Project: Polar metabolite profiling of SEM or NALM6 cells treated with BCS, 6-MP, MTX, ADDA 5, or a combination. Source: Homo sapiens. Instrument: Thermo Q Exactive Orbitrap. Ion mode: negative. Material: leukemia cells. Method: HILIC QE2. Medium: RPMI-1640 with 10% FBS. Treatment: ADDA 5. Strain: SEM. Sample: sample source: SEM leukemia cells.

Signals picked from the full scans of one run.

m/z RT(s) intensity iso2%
177.998 220 2.0e5 -
339.084 221 8.7e5 -
155.964 221 6.1e5 -
134.008 221 3.9e5 -
163.064 221 3.6e5 -
323.983 221 2.8e5 -
335.947 221 2.4e5 -
230.963 222 2.4e5 -
99.009 224 2.4e6 -
82.996 224 1.6e6 -
94.996 224 8.6e5 -
367.981 225 2.5e5 -
380.056 225 2.2e5 -
263.991 225 2.0e5 -
258.978 227 1.4e6 -
460.904 228 2.0e6 -
459.912 228 2.0e6 -
212.985 228 1.6e6 -
340.953 228 1.4e6 -
192.031 228 1.2e6 -
322.980 228 1.2e6 -
131.038 228 1.0e6 -
175.011 228 9.4e5 -
490.882 228 9.0e5 -
492.932 228 7.0e5 -
156.967 228 6.9e5 -
200.957 228 6.7e5 -
139.024 228 6.4e5 -
258.008 228 6.0e5 -
122.026 228 5.5e5 -
121.053 228 5.2e5 -
226.019 228 4.8e5 -
257.951 228 4.8e5 -
290.957 228 4.5e5 -
127.977 228 4.2e5 -
99.020 228 3.9e5 -
368.974 228 3.4e5 -
236.998 228 3.3e5 -
126.991 228 3.2e5 -
281.078 228 3.1e5 -
305.979 228 2.6e5 -
295.964 228 2.5e5 -
258.032 228 2.4e5 -
246.991 228 2.3e5 -
229.017 228 2.0e5 -
245.982 229 2.8e6 -
625.951 229 6.5e5 -
231.955 229 3.7e5 -
291.950 229 3.2e5 -
335.016 229 3.2e5 -
230.068 229 2.1e5 -
106.997 230 1.6e6 -
185.961 230 1.1e6 -
261.974 230 7.3e5 -
366.970 230 7.2e5 -
257.955 230 5.8e5 -
205.975 230 5.2e5 -
167.006 230 4.8e5 -
222.983 230 4.1e5 -
258.027 230 3.4e5 -
257.939 230 3.3e5 -
140.992 230 3.0e5 -
97.041 230 2.5e5 -
246.969 230 2.1e5 -
85.004 231 6.1e5 -
117.021 231 5.1e5 -
257.875 233 1.5e6 -
83.025 233 1.3e6 -
261.990 233 4.4e5 -
244.007 233 4.0e5 -
258.091 234 2.3e6 -
381.970 234 2.2e6 -
410.960 234 2.1e6 -
395.174 234 1.7e6 -
306.967 234 1.2e6 -
394.764 234 8.7e5 -
394.751 234 6.8e5 -
230.995 234 4.2e5 -
293.953 234 3.4e5 -
109.042 234 2.2e6 -
822.913 234 1.8e6 -
107.037 234 1.4e6 -
92.014 234 1.3e6 -
155.977 234 1.1e6 -
177.980 234 1.0e6 -
153.990 234 9.2e5 -
91.030 234 8.6e5 -
230.067 234 5.7e5 -
212.018 234 5.6e5 -
231.955 234 4.5e5 -
174.985 236 2.7e6 -
136.005 236 2.1e6 -
81.046 236 6.6e5 -
179.997 236 5.9e5 -
113.962 236 5.2e5 -
257.951 236 3.7e5 -
105.020 237 5.1e5 -
352.971 238 2.2e6 -
255.063 238 9.3e5 -
230.963 238 4.4e5 -
394.758 240 2.1e6 -
258.088 240 1.6e6 -
395.168 240 1.4e6 -
366.980 240 9.0e5 -
230.995 240 5.1e5 -
307.125 240 5.1e5 -
262.983 240 4.6e5 -
257.872 240 3.2e6 -
291.950 240 4.4e5 -
111.996 241 2.1e6 -
231.955 241 5.7e5 -
246.969 241 5.4e5 -
139.965 241 5.2e5 -
151.995 241 4.8e5 -
108.996 241 4.5e5 -
310.977 242 4.8e5 -
365.975 243 3.6e6 -
492.933 243 2.9e6 -
289.954 243 2.8e6 -
261.996 243 2.6e6 -
277.944 243 2.4e6 -
395.173 243 2.3e6 -
87.885 243 2.1e6 -
291.957 243 1.9e6 -
364.992 243 1.8e6 -
261.974 243 1.5e6 -
260.969 243 1.3e6 -
381.970 243 1.1e6 -
322.980 243 1.1e6 -
430.929 243 7.9e5 -
275.013 243 7.8e5 -
227.011 243 7.6e5 -
241.974 243 7.5e5 -
412.958 243 7.2e5 -
229.999 243 7.2e5 -
281.078 243 6.1e5 -
259.967 243 5.9e5 -
263.972 243 5.3e5 -
416.948 243 5.2e5 -
410.960 244 1.5e6 -
379.007 244 4.0e5 -
128.965 244 1.4e6 -
626.954 245 6.7e5 -
94.996 246 3.1e6 -
382.947 246 2.1e6 -
258.012 246 1.1e6 -
235.978 246 8.5e5 -
242.005 246 8.3e5 -
257.939 246 7.9e5 -
259.872 246 5.2e5 -
257.875 247 2.9e6 -
306.841 247 8.4e5 -
167.006 247 1.9e6 -
82.996 247 1.7e6 -
109.042 247 1.7e6 -
83.025 247 1.3e6 -
122.026 247 7.6e5 -
200.957 247 6.2e5 -
234.970 250 2.0e6 -
335.017 250 1.4e6 -
261.958 250 1.2e6 -
176.985 250 1.1e6 -
215.988 250 1.1e6 -
627.948 250 5.6e5 -
294.960 251 2.4e6 -
170.959 251 1.9e6 -
255.234 251 1.3e6 -
259.962 251 9.6e5 -
259.964 253 1.7e6 -
274.000 253 2.2e6 -
261.212 254 2.7e6 -
112.988 257 3.2e6 -
258.008 257 2.7e6 -
155.968 257 2.3e6 -
176.985 257 1.8e6 -
189.980 257 1.7e6 -
258.016 257 1.6e6 -
243.991 257 1.5e6 -
233.978 257 1.5e6 -
227.011 257 9.3e5 -
394.931 258 3.4e6 -
394.756 258 3.0e6 -
321.985 258 2.3e6 -
395.008 258 2.1e6 -
394.916 258 1.6e6 -
277.996 258 1.5e6 -
340.954 258 1.3e6 -
306.841 258 1.1e6 -
394.885 258 7.1e5 -
106.997 259 3.5e6 -
257.951 259 2.4e6 -
124.988 259 2.4e6 -
214.996 259 2.3e6 -
164.019 259 2.0e6 -
154.997 259 1.4e6 -
167.006 259 9.6e5 -
394.909 259 9.4e5 -
178.988 259 9.2e5 -
140.992 259 8.9e5 -
230.079 259 7.9e5 -
